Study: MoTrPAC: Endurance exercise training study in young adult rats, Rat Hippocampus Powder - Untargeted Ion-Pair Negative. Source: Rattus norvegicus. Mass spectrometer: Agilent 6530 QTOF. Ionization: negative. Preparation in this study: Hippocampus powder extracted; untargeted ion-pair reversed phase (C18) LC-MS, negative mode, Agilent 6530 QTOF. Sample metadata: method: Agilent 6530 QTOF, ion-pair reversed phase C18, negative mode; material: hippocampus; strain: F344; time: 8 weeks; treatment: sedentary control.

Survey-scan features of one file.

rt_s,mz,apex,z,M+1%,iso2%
599,748.007,1.2e4,1,18,8
599,780.034,6.3e3,-,-,-
601,640.031,6.5e3,1,24,-
602,191.020,9.4e3,1,9,-
612,678.985,8.1e3,1,20,10
612,700.967,5.2e3,1,18,-
614,740.187,5.7e3,1,33,23
620,146.966,7.7e3,-,-,-
621,61.989,4.5e3,-,-,-
624,673.121,1.3e4,1,32,18
624,615.141,6.5e3,1,33,12
624,1021.175,5.4e3,1,37,21
624,993.179,4.7e3,1,56,24
625,629.156,2.6e5,1,27,7
625,607.174,2.2e5,1,27,7
625,303.084,2.2e5,1,12,3
625,955.228,7.7e4,1,41,15
625,651.138,5.8e4,1,29,13
625,977.210,4.9e4,1,40,13
625,285.073,3.7e4,1,14,4
625,999.192,1.6e4,1,38,18
625,325.066,1.4e4,1,15,-
625,645.124,8.0e3,1,23,-
625,971.197,7.9e3,1,44,14
629,788.139,1.8e4,1,29,-
629,766.157,6.5e3,1,30,-
629,1114.212,5.1e3,1,49,20
630,687.107,8.6e3,1,24,-
630,810.122,4.7e3,1,37,-
631,462.067,2.5e4,1,17,5
631,925.140,6.8e3,1,46,-
632,947.123,5.9e3,1,43,17
632,969.105,4.8e3,1,46,-
633,691.276,5.0e4,1,44,15
633,484.049,1.9e4,1,19,5
633,408.130,1.6e4,1,22,-
633,345.135,9.2e3,1,29,-
633,852.172,6.3e3,1,41,-
633,713.258,6.3e3,1,47,13
633,445.060,5.1e3,1,35,-
634,430.112,5.7e3,1,27,9
634,427.138,4.9e3,1,30,-
638,579.027,2.0e4,1,19,5
638,146.966,1.1e4,-,-,-
638,601.009,5.6e3,1,22,-
640,686.141,7.1e3,1,46,14
643,784.149,2.5e4,1,32,9
643,806.131,8.2e3,1,34,10
644,991.209,9.6e3,1,48,22
649,663.113,1.5e4,1,28,-
649,320.063,1.2e4,1,18,-
649,685.095,5.7e3,1,32,-
651,849.040,1.2e4,1,28,15
651,871.021,6.0e3,1,28,13
653,982.991,7.3e4,1,20,4
653,980.016,5.5e4,1,24,5
653,744.084,1.6e4,1,25,9
653,1012.984,1.1e4,1,23,10
654,505.989,4.0e4,1,18,6
654,527.971,1.1e4,1,19,7
654,1034.966,1.0e4,1,28,12
654,1056.946,5.7e3,1,38,11
658,652.047,5.7e3,1,19,-
672,130.944,6.2e3,-,-,-
676,1124.087,7.8e3,1,40,20
677,1071.175,1.0e5,1,40,18
677,1115.139,1.9e4,1,41,20
677,1159.102,6.5e3,1,42,40
678,1093.157,3.6e4,1,44,24
678,124.984,1.4e4,-,-,-
678,1137.120,1.0e4,1,40,26
679,326.193,2.0e4,1,14,6
682,766.106,1.2e5,1,26,10
682,788.088,3.9e4,1,28,9
682,873.065,1.0e4,1,26,14
683,895.046,1.2e4,1,29,14
683,810.069,1.2e4,1,30,14
683,1065.002,6.4e3,1,36,14
683,1149.978,4.9e3,1,36,16
690,808.118,4.8e3,1,37,-
708,980.017,1.2e5,1,22,4
708,955.972,9.8e3,-,-,-
709,982.991,6.7e4,1,18,4
715,399.322,7.5e3,1,37,-
715,402.297,7.0e3,1,29,-
716,339.302,6.0e3,1,17,-
807,59.015,5.7e3,-,-,-
807,514.283,4.6e3,1,38,-
808,473.218,2.0e4,1,30,-
808,558.328,5.8e3,1,46,-
818,448.175,6.0e3,-,-,-
825,537.342,5.5e3,1,37,-
826,542.334,3.2e5,1,31,7
826,539.359,2.7e5,1,33,7
826,61.989,1.3e5,-,-,-
826,1019.704,1.5e4,1,63,29
826,146.966,9.8e3,-,-,-
826,515.314,5.9e3,1,25,36
826,141.017,5.7e3,-,-,-
826,621.361,4.8e3,1,56,-
827,838.544,4.5e3,1,58,22
844,1166.695,4.6e3,-,-,-
847,1081.718,4.9e3,-,-,-
851,996.740,4.5e3,-,-,-
852,124.984,1.1e4,-,-,-
853,741.808,4.9e3,-,-,-
855,654.419,7.0e3,-,-,-
858,470.248,1.4e4,1,36,-
861,982.966,3.9e4,1,28,4
861,979.994,2.9e4,1,26,7
862,265.141,7.0e4,1,13,6
862,529.339,3.2e4,1,26,10
862,350.116,9.4e3,1,19,-
862,605.040,6.6e3,1,12,-
862,435.092,5.6e3,1,22,-
862,520.066,4.9e3,-,-,-
862,690.017,4.5e3,-,-,-
865,297.146,3.9e4,1,22,7
866,561.344,1.6e4,-,-,-
866,382.122,8.2e3,1,24,11
866,637.048,6.2e3,1,31,-
866,467.097,5.8e3,-,-,-
866,552.071,5.7e3,-,-,-
866,806.998,4.9e3,-,-,-
866,722.023,4.6e3,1,27,-
870,996.717,5.0e3,-,-,-
871,1081.692,4.6e3,-,-,-
875,808.578,7.5e3,-,-,-
877,651.066,8.1e3,1,21,-
877,821.017,5.4e3,-,-,-
878,575.363,3.4e4,1,30,12
878,312.166,2.5e4,-,-,-
878,481.115,1.1e4,1,28,10
878,313.162,7.4e3,-,-,-
878,809.585,5.3e3,1,43,-
878,983.981,4.9e3,-,-,-
879,311.168,1.2e5,-,-,-
879,124.982,1.1e4,-,-,-
879,906.007,5.4e3,-,-,-
879,496.301,5.3e3,-,-,-
879,623.334,5.2e3,1,36,-
879,645.316,4.6e3,1,67,-
880,396.145,2.0e4,1,28,-
880,361.186,1.0e4,-,-,-
880,808.597,7.3e3,1,64,31
880,815.279,4.8e3,1,35,-
881,393.171,7.4e3,-,-,-
882,481.257,4.9e3,1,23,-
883,643.289,1.4e4,1,37,-
884,619.290,2.6e5,1,32,7
884,789.243,1.6e4,1,31,10
884,874.221,9.7e3,1,39,13
884,786.270,4.5e3,1,26,-
884,783.296,4.5e3,1,33,-
884,1044.176,4.5e3,1,50,-
885,704.267,3.7e4,1,34,8
885,701.292,1.7e4,1,45,-
885,980.016,1.3e4,-,-,-
885,959.200,6.5e3,1,33,17
886,568.269,8.0e4,1,29,8
886,653.246,1.7e4,1,34,8
886,675.228,7.8e3,1,31,-
886,760.206,5.5e3,1,35,-
886,590.250,4.6e3,1,39,-
887,555.274,3.0e4,-,-,-
887,653.297,7.2e3,-,-,-
887,522.303,5.3e3,1,26,-
887,640.251,4.8e3,1,46,-
888,531.273,1.3e4,1,31,-
888,544.279,7.5e3,1,28,-
889,653.196,6.7e3,-,-,-
890,326.166,3.3e4,-,-,-
890,979.942,1.3e4,-,-,-
890,590.348,8.0e3,-,-,-
890,293.157,7.4e3,1,16,-
890,407.157,5.9e3,-,-,-
890,507.235,5.2e3,-,-,-
891,325.185,1.2e5,-,-,-
891,524.279,3.7e4,1,28,-
891,589.389,2.4e4,-,-,-
891,629.320,6.4e3,-,-,-
893,410.131,1.5e4,-,-,-
893,808.537,6.8e3,-,-,-
893,580.073,6.1e3,1,26,15
894,972.298,9.0e3,1,49,18
894,495.102,7.9e3,-,-,-
894,59.010,6.1e3,-,-,-
894,665.045,5.4e3,1,32,-
895,609.210,2.4e4,1,29,6
895,850.406,6.0e3,1,66,27
896,524.239,1.0e5,1,31,6
896,606.237,1.0e4,1,29,9
896,694.181,9.1e3,1,35,-
896,483.237,8.2e3,1,24,8
896,779.153,7.5e3,1,29,10
896,496.276,4.9e3,-,-,-
897,629.274,2.7e4,1,32,10
897,626.300,2.0e4,1,34,11
898,500.241,4.0e4,1,31,6
898,982.917,1.6e4,1,24,7
